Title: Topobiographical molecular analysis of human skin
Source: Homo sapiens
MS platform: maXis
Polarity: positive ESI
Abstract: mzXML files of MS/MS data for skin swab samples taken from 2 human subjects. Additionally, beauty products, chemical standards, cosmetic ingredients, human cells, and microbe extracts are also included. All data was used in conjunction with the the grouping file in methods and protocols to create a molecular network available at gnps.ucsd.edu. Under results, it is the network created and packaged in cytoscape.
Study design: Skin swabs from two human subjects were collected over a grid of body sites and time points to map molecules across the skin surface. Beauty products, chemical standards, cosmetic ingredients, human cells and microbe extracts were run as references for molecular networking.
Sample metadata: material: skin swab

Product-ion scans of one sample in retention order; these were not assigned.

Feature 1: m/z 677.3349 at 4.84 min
{"mzs": [117.0700,121.1010,131.0805,149.0602,163.0751,199.8922,299.1557,317.1663,335.2211,337.1002,338.1068,347.1575,364.2018,365.1333,365.1927,366.1378,577.1794,641.8047], "intensities": [5.6,5.8,6.1,5.8,9.7,5.6,5.6,6.1,11.4,59.7,7.0,7.5,8.7,100.0,5.6,33.5,5.6,6.1]}

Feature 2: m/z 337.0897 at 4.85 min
{"mzs": [126.0693,136.0202,139.1146,151.0718,166.0998,209.1896,215.0182,227.1581,275.1696,294.2074,295.0811,300.2090,317.1734,335.0516,335.1837,335.2163], "intensities": [24.5,22.3,24.5,24.5,22.3,23.4,27.7,25.5,20.2,21.3,20.2,21.3,21.3,23.4,20.2,100.0]}

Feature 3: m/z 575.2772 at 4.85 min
{"mzs": [155.0837,215.0881,227.1243,245.1355,261.1057,262.1115,337.1023,338.1063,339.1064,347.1242,365.1324,387.1934,398.2293,443.1054,449.2072,539.3575,540.2798,557.2941], "intensities": [10.5,11.8,15.1,16.8,46.2,14.7,100.0,18.9,12.6,12.2,36.5,18.5,16.4,11.8,10.1,16.0,11.8,12.2]}

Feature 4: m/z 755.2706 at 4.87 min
{"mzs": [129.0693,143.0820,167.0800,169.1061,170.1081,181.0947,195.1114,196.1155,201.0886,203.0982,253.1539,324.1764,365.1325,366.1242,413.2101,455.1978,481.2271,753.2864], "intensities": [41.4,53.5,77.6,50.0,41.4,56.9,100.0,51.7,39.7,41.4,55.2,50.0,56.9,67.3,41.4,65.5,51.7,43.1]}

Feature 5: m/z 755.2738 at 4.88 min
{"mzs": [103.0584,121.0638,159.1130,195.1124,205.0379,217.1017,253.1608,254.1816,255.1506,296.0996,365.1344,455.1992,503.1785,577.5663,605.6556,695.2837,745.2933,753.2881], "intensities": [47.5,41.0,70.5,100.0,44.3,45.9,77.0,42.6,52.4,44.3,72.1,55.7,44.3,47.5,42.6,49.2,42.6,45.9]}

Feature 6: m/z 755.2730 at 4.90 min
{"mzs": [95.0850,105.0667,166.0767,169.0957,173.0953,195.1171,251.0564,253.1543,265.1571,365.1293,395.1752,428.1546,515.2262,553.5861,575.2540,634.0464,752.3670,753.3043], "intensities": [54.5,78.2,54.5,47.3,58.2,80.0,56.4,87.3,47.3,58.2,100.0,47.3,61.8,50.9,56.4,50.9,52.7,52.7]}

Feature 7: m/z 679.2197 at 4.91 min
{"mzs": [141.0818,147.0459,147.0743,183.1159,218.0813,243.1311,259.0833,307.1345,333.2453,337.1036,338.1057,363.1818,365.1329,366.1402,396.9725,488.7798,536.7311,676.3825], "intensities": [7.2,6.4,6.4,6.4,6.1,5.9,5.9,5.9,5.9,65.4,14.9,7.4,100.0,32.7,6.6,5.9,6.4,7.7]}

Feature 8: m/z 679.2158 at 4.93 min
{"mzs": [117.0678,129.0715,139.0395,149.0600,199.1115,290.9934,319.0527,337.1023,338.1019,365.1332,365.2430,366.1344,367.1346,383.0618,499.1681,539.6322,633.3156,657.3300], "intensities": [6.0,5.8,5.5,7.1,6.5,6.0,5.8,60.4,9.1,100.0,6.3,43.8,5.8,6.0,5.8,7.1,6.3,8.3]}

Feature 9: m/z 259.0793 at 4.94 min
{"mzs": [107.0358,109.1005,121.1005,131.1033,133.0981,139.0723,141.0897,144.0777,164.0715,189.1591,198.0888,211.2003,215.1814,217.1164,235.1285,237.0745,250.1122,257.2432], "intensities": [63.4,68.3,58.6,56.1,56.1,56.1,82.9,58.6,75.6,56.1,58.6,68.3,51.2,56.1,53.6,53.6,61.0,100.0]}

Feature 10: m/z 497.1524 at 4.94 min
{"mzs": [123.0847,125.0912,143.1057,171.0090,201.0942,209.1532,220.1030,249.0945,256.1729,261.1056,264.1286,335.1716,377.1545,380.1761,424.1447,445.2947,468.2359,479.7365], "intensities": [26.9,21.3,22.2,21.3,19.5,23.1,20.4,26.9,23.1,100.0,19.5,22.2,25.9,19.5,19.5,19.5,23.1,25.0]}

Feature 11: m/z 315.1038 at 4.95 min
{"mzs": [105.0316,106.0356,110.9775,113.0966,128.1156,149.0583,150.0620,163.1154,177.0855,193.1586,267.0836,277.1253,278.0793,278.1556,281.1712,298.2760,307.1728,313.1538], "intensities": [39.3,11.6,7.9,6.7,7.6,100.0,16.5,7.0,7.6,6.7,6.7,7.3,7.0,7.3,7.3,7.0,7.3,18.3]}

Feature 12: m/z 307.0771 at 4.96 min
{"mzs": [133.0982,136.8329,161.0954,201.1087,213.1099,228.1149,229.8931,231.1427,232.1019,242.1060,255.2541,273.1745,277.1154,288.1910,289.1703,292.2585,297.0994,305.1641], "intensities": [57.9,65.8,60.5,55.3,73.7,57.9,60.5,65.8,55.3,55.3,68.4,86.9,60.5,92.1,57.9,63.2,76.3,100.0]}

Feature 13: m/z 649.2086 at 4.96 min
{"mzs": [119.0846,145.0962,173.0953,175.0706,185.0906,195.1033,257.1348,278.0959,307.0930,337.1041,338.1070,365.1318,410.9982,445.2404,525.7107,553.2727,593.4706,645.3655], "intensities": [11.0,8.1,6.6,7.2,7.8,8.7,7.5,7.5,39.9,100.0,7.8,16.2,8.4,9.5,6.9,7.5,6.9,9.2]}

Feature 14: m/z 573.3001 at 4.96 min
{"mzs": [111.0781,123.1111,203.1349,233.0813,261.1078,337.1020,338.1091,340.1192,351.2628,365.1318,366.1339,369.2264,388.2224,551.3943,554.3676,555.3159,556.3202,571.3667], "intensities": [11.3,8.8,8.4,8.4,52.9,100.0,16.4,8.8,8.8,26.6,9.5,10.2,8.4,9.9,10.2,10.2,9.1,10.2]}

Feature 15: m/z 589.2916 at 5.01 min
{"mzs": [125.0938,139.0723,213.1111,214.1105,227.1260,228.1270,335.1971,383.2055,384.2052,397.2198,401.2160,402.2160,403.2175,415.2305,416.2338,553.2980,554.3013,571.3081], "intensities": [15.1,10.8,23.4,12.1,47.0,22.3,12.6,42.2,14.2,20.7,100.0,19.4,17.5,48.4,17.2,53.8,18.8,84.1]}

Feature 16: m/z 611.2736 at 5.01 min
{"mzs": [119.0900,211.0975,219.1395,224.0286,229.0829,231.1117,234.0719,249.0883,251.0879,253.1462,267.1519,304.9364,319.9767,328.1511,351.2293,401.2159,434.0881,571.4523], "intensities": [58.5,58.5,63.4,73.2,56.1,56.1,58.5,58.5,85.4,58.5,100.0,58.5,56.1,75.6,58.5,56.1,56.1,56.1]}

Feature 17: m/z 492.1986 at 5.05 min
{"mzs": [105.0318,117.0884,149.0204,149.0568,149.1401,150.0599,160.9919,169.1216,193.0850,194.0887,265.1058,276.1234,334.0915,341.0981,342.1027,352.2249,399.1264,413.7356], "intensities": [21.5,21.9,17.9,100.0,8.9,19.5,8.3,9.3,40.4,10.3,14.9,8.3,8.3,34.8,12.2,9.6,12.2,8.6]}

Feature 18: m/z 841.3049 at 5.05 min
{"mzs": [91.0536,131.0814,142.0778,175.1022,185.1231,187.0079,221.1271,237.1617,261.1708,297.1835,361.1779,409.9389,421.2001,451.1660,469.2475,541.2429,736.3214,781.3204], "intensities": [86.0,100.0,93.0,58.1,58.1,65.1,81.4,81.4,58.1,69.8,60.4,74.4,86.0,58.1,60.4,65.1,60.4,72.1]}

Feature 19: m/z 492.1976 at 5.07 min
{"mzs": [105.0323,117.0898,149.0576,150.0613,163.0781,193.0518,193.0857,194.0869,207.0606,259.1377,265.1068,307.1798,341.0996,342.1011,343.1049,399.1449,476.2061,490.2490], "intensities": [29.1,35.7,100.0,9.2,12.3,6.9,52.1,10.8,9.7,5.8,9.9,6.3,40.1,6.9,6.7,6.0,7.9,6.9]}

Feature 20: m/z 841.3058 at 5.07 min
{"mzs": [91.0546,122.0655,131.0844,142.0730,147.0859,153.0649,169.0948,179.0794,187.1104,195.1144,221.1302,237.1649,279.1684,301.1500,429.0684,481.2198,541.2963,601.2471], "intensities": [36.0,36.0,41.3,40.0,38.7,48.0,40.0,41.3,41.3,56.0,46.7,49.3,70.6,41.3,37.3,100.0,40.0,54.7]}

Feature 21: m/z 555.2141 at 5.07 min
{"mzs": [117.0691,131.0861,133.0963,143.9728,145.1013,146.0990,157.0981,163.1154,171.0845,231.0491,233.1526,234.1601,260.1789,310.1733,425.2552,451.1813,539.3813,553.2196], "intensities": [100.0,80.6,38.7,40.3,90.3,58.0,46.8,40.3,38.7,37.1,37.1,41.9,37.1,46.8,41.9,40.3,41.9,43.5]}

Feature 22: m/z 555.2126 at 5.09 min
{"mzs": [116.0611,119.0835,131.0838,145.0988,148.0786,189.1072,200.1115,261.1071,283.1851,289.1684,291.1937,297.0892,315.1513,403.1123,495.2094,496.2188,497.2202,537.3210], "intensities": [34.7,32.6,100.0,49.5,25.3,25.3,26.3,44.2,25.3,27.4,25.3,25.3,27.4,27.4,37.9,25.3,30.5,27.4]}

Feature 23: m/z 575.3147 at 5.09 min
{"mzs": [125.0949,227.1268,228.1272,245.1375,261.1079,337.1014,338.1061,365.1366,369.2235,370.2339,387.2336,388.2360,415.2335,416.2347,539.3185,557.3259,558.3359,575.3204], "intensities": [12.2,57.6,15.4,25.9,28.8,100.0,23.6,35.9,44.4,13.7,54.2,15.4,28.8,13.7,43.9,32.8,21.1,13.1]}

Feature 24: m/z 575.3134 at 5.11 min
{"mzs": [171.0994,227.1256,245.1347,261.1072,313.1968,337.1006,338.1037,365.1335,369.2238,387.2343,388.2398,397.2222,399.2329,415.2310,539.3211,540.3208,557.3297,558.3315], "intensities": [15.4,70.4,20.6,31.2,13.6,59.8,16.2,28.8,55.8,100.0,23.8,16.8,14.3,62.1,30.1,15.1,48.5,27.7]}

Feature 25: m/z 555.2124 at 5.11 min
{"mzs": [96.0899,105.0689,117.0694,117.0936,121.1053,130.0763,131.0819,139.1080,143.0177,153.0896,169.0492,227.1265,261.1056,353.1060,381.2274,445.1793,495.2177,529.4874], "intensities": [33.8,40.5,43.2,39.2,39.2,56.8,100.0,36.5,37.8,33.8,35.1,39.2,79.7,55.4,36.5,33.8,41.9,36.5]}

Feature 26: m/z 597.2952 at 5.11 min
{"mzs": [95.0501,109.0652,125.0912,163.0747,213.1099,215.1289,237.1113,248.0131,250.0871,261.0583,275.1013,285.0584,360.1834,371.1783,382.1324,431.1671,545.3744,595.3427], "intensities": [31.6,27.8,26.6,30.4,29.1,26.6,31.6,27.8,26.6,30.4,35.4,29.1,34.2,27.8,29.1,29.1,32.9,100.0]}

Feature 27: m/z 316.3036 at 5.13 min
{"mzs": [105.0306,131.0850,149.0573,150.0612,151.0620,155.1034,177.0877,182.2157,218.1429,247.0809,259.1202,261.2125,279.2279,282.2773,296.2234,297.0480,300.2856,306.1492], "intensities": [22.6,7.9,100.0,21.8,5.9,6.8,28.0,7.1,7.3,6.5,6.5,7.3,8.2,6.5,8.2,6.5,15.5,6.2]}

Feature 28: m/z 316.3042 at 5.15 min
{"mzs": [105.0313,106.0322,125.0956,135.1151,137.1378,149.0586,150.0622,177.0898,178.1195,235.1164,237.2185,241.0770,247.0779,269.2716,279.1978,279.2298,300.2899,314.1635], "intensities": [38.6,13.5,6.4,6.4,7.0,100.0,15.8,10.2,6.7,6.7,9.1,6.7,7.9,7.9,7.3,6.4,9.1,8.5]}

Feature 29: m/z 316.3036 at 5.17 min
{"mzs": [105.0316,106.0877,127.0758,133.0088,137.1331,149.0580,149.1790,160.9895,163.0723,177.0836,178.1302,191.1001,220.0854,233.0025,251.2361,279.2314,295.2245,313.1287], "intensities": [37.4,14.9,9.5,8.4,9.5,100.0,9.1,8.4,9.5,8.0,9.1,9.1,10.5,8.0,7.6,10.9,8.4,8.4]}

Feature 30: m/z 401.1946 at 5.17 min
{"mzs": [101.0564,102.0602,111.0418,112.0462,125.1090,129.0533,183.0986,201.1104,202.1129,255.1596,256.1603,267.1130,273.1673,275.1761,293.6893,329.1568,353.6780,365.1882], "intensities": [13.2,4.4,21.7,6.7,4.6,4.4,12.6,100.0,11.1,7.5,4.6,4.4,29.5,4.2,4.2,8.5,4.9,4.7]}

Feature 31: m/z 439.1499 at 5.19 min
{"mzs": [96.0782,137.0958,142.0753,151.1108,166.9978,235.1194,249.1444,251.1887,255.0858,261.1739,274.1118,288.2461,328.1402,383.2641,390.1765,403.2678,418.0820,437.1910], "intensities": [73.3,66.7,66.7,76.6,66.7,70.0,76.6,66.7,80.0,73.3,70.0,80.0,70.0,70.0,66.7,80.0,100.0,90.0]}

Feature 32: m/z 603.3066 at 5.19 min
{"mzs": [125.0942,227.0831,227.1251,228.1312,365.1340,366.1402,379.2102,397.2199,398.2224,415.2297,416.2318,549.3043,550.3188,567.3145,568.3171,585.3241,586.3270,587.3292], "intensities": [20.0,6.3,45.9,8.1,7.9,6.3,7.2,47.8,17.8,100.0,23.5,10.7,6.5,26.8,12.5,31.5,19.3,10.6]}

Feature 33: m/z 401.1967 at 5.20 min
{"mzs": [101.0589,111.0407,129.0525,159.0402,183.1023,193.1267,201.1090,221.0921,254.1878,255.1548,269.1214,273.1704,275.0671,359.0145,363.4204,387.2377,399.2374,399.3046], "intensities": [17.7,21.8,16.0,10.3,10.7,9.5,100.0,10.7,10.7,17.3,9.9,20.6,10.3,9.5,9.5,12.8,14.0,14.8]}

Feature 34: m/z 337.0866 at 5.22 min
{"mzs": [91.0517,105.0286,109.1005,113.0544,137.0935,144.9525,171.0402,179.0653,203.1066,257.2432,258.2614,270.1172,272.1403,277.1749,304.3047,314.0571,335.1765,335.2159], "intensities": [9.7,10.6,8.4,10.6,10.2,10.2,8.9,11.5,10.6,11.5,8.9,9.7,10.2,16.8,11.1,8.9,12.8,100.0]}

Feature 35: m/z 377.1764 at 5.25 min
{"mzs": [99.0434,105.0315,111.0429,123.0408,135.1120,140.0776,141.0246,147.0424,159.0327,165.0866,177.0884,178.0967,183.1011,191.1769,195.1060,219.0777,255.1565,275.0836], "intensities": [6.4,70.4,23.2,13.9,10.1,6.4,7.5,6.1,12.0,9.1,100.0,10.1,12.3,19.2,7.2,7.5,15.5,6.7]}

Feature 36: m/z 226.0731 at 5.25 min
{"mzs": [105.0310,106.0364,109.1015,123.0126,141.0206,141.0924,159.0297,160.9863,167.0005,185.0121,190.0543,197.0087,199.0750,203.0204,204.9639,209.1205,217.1515,221.0242], "intensities": [100.0,42.6,26.7,22.8,35.6,31.7,27.7,41.6,39.6,43.6,27.7,64.3,31.7,25.7,24.8,26.7,31.7,25.7]}

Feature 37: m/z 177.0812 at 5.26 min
{"mzs": [105.0323,106.0339,107.0355,123.0427,124.0456,147.0425,157.9990], "intensities": [100.0,20.5,3.1,36.7,7.6,4.2,3.1]}

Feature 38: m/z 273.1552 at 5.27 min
{"mzs": [101.0639,111.0418,112.0462,119.9420,129.0542,137.0935,165.0874,178.1195,183.0944,184.1020,201.1095,215.1376,235.1995,239.1608], "intensities": [23.8,70.3,22.8,26.7,81.2,19.8,20.8,18.8,22.8,22.8,100.0,19.8,23.8,20.8]}

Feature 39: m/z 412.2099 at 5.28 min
{"mzs": [105.0315,111.0420,123.0423,177.0892,178.0921,195.0993,201.1102,273.1675,377.1919,378.1950,395.2026], "intensities": [24.6,4.0,4.4,100.0,10.0,3.9,15.8,11.8,9.4,4.7,4.6]}

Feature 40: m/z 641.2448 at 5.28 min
{"mzs": [105.0683,117.0682,119.0784,129.0689,131.0829,141.0677,143.0840,151.0816,157.1048,169.0958,172.1159,199.1429,201.1648,321.1927,461.2149,497.0829,561.2717,630.8417], "intensities": [54.4,63.3,39.2,67.1,31.7,56.9,100.0,30.4,56.9,53.2,30.4,93.6,34.2,35.4,38.0,31.7,44.3,32.9]}

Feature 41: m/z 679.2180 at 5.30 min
{"mzs": [121.0998,163.0723,175.1285,184.0697,212.0838,223.1339,226.0807,249.1417,253.0345,260.1726,279.1447,337.1006,365.1333,366.1384,367.1348,453.2743,458.1679,677.4339], "intensities": [5.7,5.1,6.2,5.3,6.4,5.1,5.3,5.5,5.1,5.5,5.3,47.1,100.0,26.0,5.7,5.5,5.7,6.6]}

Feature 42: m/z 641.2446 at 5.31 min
{"mzs": [91.0536,105.0680,117.0550,129.0677,143.0807,145.1001,155.1085,173.0823,189.1593,246.1601,259.1666,325.1975,356.2814,468.2448,488.6702,489.1010,594.1832,605.2255], "intensities": [52.4,52.4,59.5,57.2,100.0,59.5,54.8,61.9,57.2,54.8,81.0,54.8,57.2,59.5,54.8,61.9,64.3,54.8]}

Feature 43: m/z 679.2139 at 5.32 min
{"mzs": [123.1090,125.0981,130.9782,183.1080,237.1145,253.0736,259.0898,261.1018,293.1002,332.2227,337.1022,338.1042,339.1056,365.1338,365.2385,366.1370,399.2299,422.0798], "intensities": [3.5,3.7,3.8,5.1,3.7,5.1,4.0,5.1,4.3,3.7,58.5,21.4,5.8,100.0,4.8,15.8,5.1,4.3]}

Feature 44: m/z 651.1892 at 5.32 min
{"mzs": [213.1071,247.1624,261.1130,317.1310,337.1024,338.1039,339.1111,340.0670,340.1036,365.1359,381.2586,385.2715,411.1073,416.2955,422.7254,492.1678,615.3876,629.5541], "intensities": [5.6,5.6,6.1,5.9,100.0,35.3,12.7,5.6,5.6,8.7,6.1,5.9,5.2,5.2,5.6,5.4,5.4,5.9]}

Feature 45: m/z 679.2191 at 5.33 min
{"mzs": [143.0677,238.1350,241.0493,327.9279,337.1030,338.1064,338.2398,339.0984,365.1335,366.1370,367.1419,395.0695,471.3105,485.0947,487.6597,675.3781,677.2977,677.3432], "intensities": [4.8,5.2,5.0,4.6,54.4,13.1,4.6,7.3,100.0,22.6,9.5,4.6,5.8,5.0,4.6,5.0,4.8,5.4]}

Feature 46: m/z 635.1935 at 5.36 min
{"mzs": [105.0339,111.0760,117.0614,149.0563,225.0852,257.1667,270.9479,285.0719,319.1558,319.1855,321.1075,322.1140,335.1171,337.0996,418.0537,476.2158,479.7322,559.2729], "intensities": [5.5,5.1,4.9,18.9,5.1,4.9,5.3,5.5,5.7,6.2,100.0,18.1,5.3,24.0,5.1,5.1,5.1,6.0]}

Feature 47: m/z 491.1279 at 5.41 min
{"mzs": [105.0310,149.0574,150.0630,160.9859,197.0058,249.0474,267.0494,285.0579,319.0419,327.0498,333.1508,334.0932,335.0981,371.0768,378.0160,475.1059,476.1096,489.3435], "intensities": [22.3,24.9,7.3,6.0,7.3,7.5,9.7,9.2,5.7,5.9,5.1,100.0,25.5,13.2,5.1,18.7,11.4,6.8]}

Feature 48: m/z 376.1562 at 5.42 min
{"mzs": [105.0315,149.0581,150.0617], "intensities": [23.7,100.0,12.3]}

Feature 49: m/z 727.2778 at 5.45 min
{"mzs": [91.0535,115.0559,117.0667,129.0690,144.0913,169.0997,178.9981,197.1304,226.1633,285.1863,287.1938,337.1020,384.2066,411.2322,412.2263,416.0721,646.3168,725.2976], "intensities": [40.9,37.9,43.2,40.9,34.1,25.0,31.1,26.5,25.0,46.2,34.8,100.0,24.2,33.3,28.8,45.5,28.0,28.0]}

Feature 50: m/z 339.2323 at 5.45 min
{"mzs": [337.1025], "intensities": [100.0]}

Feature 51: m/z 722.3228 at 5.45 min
{"mzs": [105.0703,119.0848,141.0674,149.0514,170.1210,171.1182,225.1611,285.1789,337.1013,345.2043,405.2210,406.2350,407.2356,411.2278,473.2612,554.3533,645.3080,646.3132], "intensities": [15.5,19.4,14.0,9.7,9.7,12.2,17.3,28.8,17.3,37.8,23.7,10.1,11.2,14.0,9.7,10.1,100.0,39.9]}

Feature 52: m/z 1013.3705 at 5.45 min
{"mzs": [129.0640,146.1061,161.0928,206.1040,207.1176,273.1610,377.1948,439.6716,451.2630,473.2127,593.2714,693.4561,713.3120,729.3067,730.3287,773.3378,833.3551,1009.4519], "intensities": [43.1,44.8,77.6,70.7,62.1,51.7,53.5,43.1,44.8,48.3,55.2,65.5,55.2,48.3,46.5,56.9,94.8,100.0]}

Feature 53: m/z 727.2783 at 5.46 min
{"mzs": [117.0662,119.0845,125.0889,133.0907,145.1018,149.0575,155.0832,158.1057,183.1180,198.1363,285.1863,337.0993,346.2014,374.2218,411.2373,547.2449,646.3120,725.4168], "intensities": [69.9,79.3,66.1,52.8,64.2,67.9,84.9,86.8,75.5,77.4,83.0,100.0,66.1,60.4,69.9,77.4,60.4,62.3]}

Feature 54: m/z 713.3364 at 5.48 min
{"mzs": [109.1005,129.0540,193.1117,195.0283,195.1144,201.1101,227.1401,273.1909,274.1665,305.1308,338.1069,441.2057,474.2679,495.2616,525.6332,550.7410,674.3859,697.4492], "intensities": [44.7,42.9,46.4,42.9,37.5,55.4,53.6,37.5,51.8,42.9,42.9,58.9,42.9,100.0,50.0,39.3,53.6,48.2]}

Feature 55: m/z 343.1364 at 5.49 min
{"mzs": [105.0311,106.0359,128.0818,163.0740,164.0756,165.0800,223.1291,227.9348,240.2311,241.2375,251.2045,273.1141,273.1635,301.1397,307.1554,309.1969,325.2332], "intensities": [65.7,19.9,7.0,100.0,15.4,6.7,6.1,6.7,6.4,6.1,6.1,7.7,13.1,6.4,6.4,4.8,6.4]}

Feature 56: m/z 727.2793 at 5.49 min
{"mzs": [145.1010,163.0697,167.0852,169.1053,178.9962,191.0781,209.0429,219.1189,225.1599,226.1673,337.1078,347.2204,381.2119,400.9317,416.0646,528.6962,637.3525,666.7889], "intensities": [100.0,40.0,41.7,88.3,38.3,38.3,40.0,38.3,85.0,40.0,93.3,41.7,38.3,38.3,38.3,46.7,40.0,48.3]}

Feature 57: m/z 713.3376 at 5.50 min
{"mzs": [101.0579,111.0423,129.0507,201.1096,202.1154,273.1688,274.1717,295.1487,365.1703,369.1458,401.2056,402.2174,441.2079,442.2067,474.2751,495.2521,641.3118,675.3862], "intensities": [27.8,55.5,28.5,60.7,23.0,71.1,30.7,31.1,42.2,19.3,21.1,25.6,100.0,43.3,28.1,96.3,46.3,31.5]}

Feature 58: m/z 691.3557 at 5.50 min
{"mzs": [101.0583,111.0421,129.0527,183.0966,201.1093,255.1510,273.1665,274.1698,401.2150,402.2184,473.2712,474.2775,475.2765,601.3203,602.3242,603.3271,673.3780,674.3846], "intensities": [20.9,39.8,15.6,11.9,47.9,9.6,100.0,22.8,95.0,12.4,65.8,12.2,9.8,42.3,26.6,8.7,81.7,34.1]}

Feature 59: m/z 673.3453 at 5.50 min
{"mzs": [101.0631,106.0344,111.0424,129.0533,135.1173,147.0617,149.0584,186.1144,201.1101,273.1677,274.1694,315.1201,329.1727,347.2500,401.2155,473.2979,603.3287,605.6750], "intensities": [29.4,20.6,73.0,33.3,19.8,31.7,29.4,20.6,27.0,100.0,26.2,21.4,20.6,20.6,23.8,26.2,23.0,21.4]}

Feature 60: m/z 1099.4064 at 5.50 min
{"mzs": [151.0717,193.0951,258.1336,357.2187,417.2390,538.2703,619.2809,679.2965,739.3231,740.3281,799.3480,800.3566,859.3766,919.3942,920.4006,979.4137,1094.4994,1095.4990], "intensities": [39.8,37.7,34.7,57.1,81.6,38.8,46.9,55.1,61.2,47.9,47.9,65.3,100.0,42.8,50.0,55.1,41.8,44.9]}

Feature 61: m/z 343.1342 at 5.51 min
{"mzs": [105.0316,106.0363,111.0403,128.0796,144.9956,155.0663,163.0732,164.0757,165.0866,170.0536,193.1199,240.2750,247.0809,253.2157,273.1777,298.0940,307.2041,334.6804], "intensities": [60.5,9.1,6.4,7.0,7.3,7.0,100.0,14.0,7.0,6.4,7.0,6.7,6.7,6.7,7.9,6.7,8.2,9.6]}

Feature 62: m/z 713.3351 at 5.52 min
{"mzs": [111.0423,127.1117,273.1657,274.1700,365.1784,369.1354,399.0705,401.2198,435.0645,441.2077,442.2171,450.2903,474.2802,475.2744,495.2462,496.2578,596.0157,602.3258], "intensities": [76.3,36.8,100.0,44.7,39.5,35.5,47.4,38.2,42.1,78.9,39.5,34.2,44.7,35.5,69.7,38.2,34.2,48.7]}

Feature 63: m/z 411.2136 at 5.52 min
{"mzs": [109.1013,120.0844,143.0414,177.0863,201.1146,203.1773,221.0211,223.0029,229.0737,251.0436,274.1676,279.1511,313.0404,366.1391,377.2287,386.2903,391.0486,393.3323], "intensities": [75.0,55.6,75.0,100.0,55.6,55.6,88.9,58.4,75.0,63.9,61.1,77.8,52.8,80.6,86.1,61.1,58.4,55.6]}

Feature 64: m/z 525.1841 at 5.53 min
{"mzs": [141.1101,151.1083,171.0531,171.0974,213.0604,215.0500,229.0707,269.0952,269.2779,314.0719,332.2658,358.1447,359.1538,360.2738,393.2889,410.1479,451.3203,498.7415], "intensities": [56.8,100.0,54.5,52.3,50.0,52.3,54.5,54.5,75.0,56.8,50.0,54.5,52.3,81.8,68.2,61.3,50.0,52.3]}

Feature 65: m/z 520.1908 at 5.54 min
{"mzs": [105.0316,106.0364,117.0917,149.0580,150.0590,163.0733,193.0875,293.0976,294.1079,310.1662,337.1241,389.1795,395.4843,439.2298,442.4859,463.6823,507.4937,516.5154], "intensities": [41.7,12.5,12.5,100.0,14.2,10.5,21.4,67.8,9.5,8.5,26.8,8.5,7.8,8.5,8.8,7.8,13.6,8.1]}

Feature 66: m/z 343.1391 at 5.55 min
{"mzs": [86.8795,105.0313,106.0344,147.1147,163.0726,164.0773,189.1126,191.1412,193.1187,209.1463,216.1039,221.1098,223.1277,291.1886,292.2176,310.2187,325.2043,326.1982], "intensities": [6.2,36.7,5.1,5.6,100.0,9.2,5.4,6.2,7.7,6.7,6.9,5.6,5.4,19.7,6.7,6.2,5.9,5.9]}

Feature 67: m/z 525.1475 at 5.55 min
{"mzs": [163.1051,195.1365,207.1394,221.0596,221.1187,239.1791,271.0917,292.0933,302.1375,330.2576,338.1007,339.0042,346.6722,368.6925,478.5482,507.3658,522.3483,523.2076], "intensities": [61.6,64.1,100.0,64.1,71.8,74.4,77.0,61.6,66.7,61.6,61.6,64.1,61.6,69.2,74.4,79.5,100.0,89.8]}

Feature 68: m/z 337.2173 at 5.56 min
{"mzs": [125.0578,129.0670,137.1354,149.0575,154.0948,197.1552,207.1385,207.1705,225.0324,282.2590,288.1042,311.0562,318.2115,335.1766,335.2190], "intensities": [56.4,56.4,59.0,66.7,56.4,48.7,51.3,46.2,53.9,61.6,56.4,59.0,53.9,46.2,100.0]}

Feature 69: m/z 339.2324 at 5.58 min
{"mzs": [163.0749,175.1547,207.1357,337.1038,337.2407], "intensities": [4.4,3.4,3.7,100.0,5.4]}

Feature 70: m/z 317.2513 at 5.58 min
{"mzs": [105.0315,105.0671,106.0355,111.0815,135.1127,149.0581,150.0609,151.0644,151.1096,155.1400,177.0871,189.1646,193.1586,207.1757,245.2238,263.2338,281.2481,309.1726], "intensities": [33.7,5.0,4.8,9.9,7.9,100.0,12.9,4.6,7.2,8.3,7.2,6.6,5.9,5.9,10.1,7.0,7.9,4.6]}

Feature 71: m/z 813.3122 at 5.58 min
{"mzs": [131.0828,143.0829,167.0830,170.0995,181.1090,186.0981,209.1328,219.1130,228.1209,233.0691,261.1996,301.1629,421.0548,433.2585,527.8233,541.1157,633.2895,811.3423], "intensities": [94.1,70.6,70.6,67.6,70.6,76.4,85.3,73.5,70.6,70.6,76.4,76.4,76.4,100.0,76.4,100.0,76.4,85.3]}

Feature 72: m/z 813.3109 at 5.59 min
{"mzs": [117.0692,145.1017,157.0975,167.0883,168.0812,183.1119,195.1184,225.1578,251.1767,252.1800,372.2210,453.2171,513.2449,633.2860,733.3344,753.3068,809.4118,811.3599], "intensities": [64.4,28.9,26.9,32.7,26.0,42.3,34.6,30.8,100.0,52.9,27.9,56.7,43.3,29.8,29.8,37.5,29.8,37.5]}

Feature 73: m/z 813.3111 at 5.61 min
{"mzs": [131.0811,143.0867,152.0875,155.0832,157.0986,175.1167,181.0981,196.1237,197.1245,251.1741,432.2397,453.2244,490.0287,513.2556,602.9673,732.3435,733.3393,810.5743], "intensities": [65.9,32.9,32.9,73.4,41.8,41.8,44.3,40.5,34.2,100.0,35.5,49.4,32.9,36.7,32.9,40.5,53.2,32.9]}

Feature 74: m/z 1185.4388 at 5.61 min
{"mzs": [195.1109,207.1144,563.2999,624.3314,765.3423,825.3709,826.3831,885.3819,886.3855,945.4133,946.4243,1005.4393,1006.4378,1065.4531,1066.4497,1105.4928,1126.4661,1180.5142], "intensities": [37.6,35.7,81.2,39.6,34.7,77.2,31.7,31.7,48.5,68.3,46.5,75.3,100.0,58.4,63.4,36.6,35.7,46.5]}
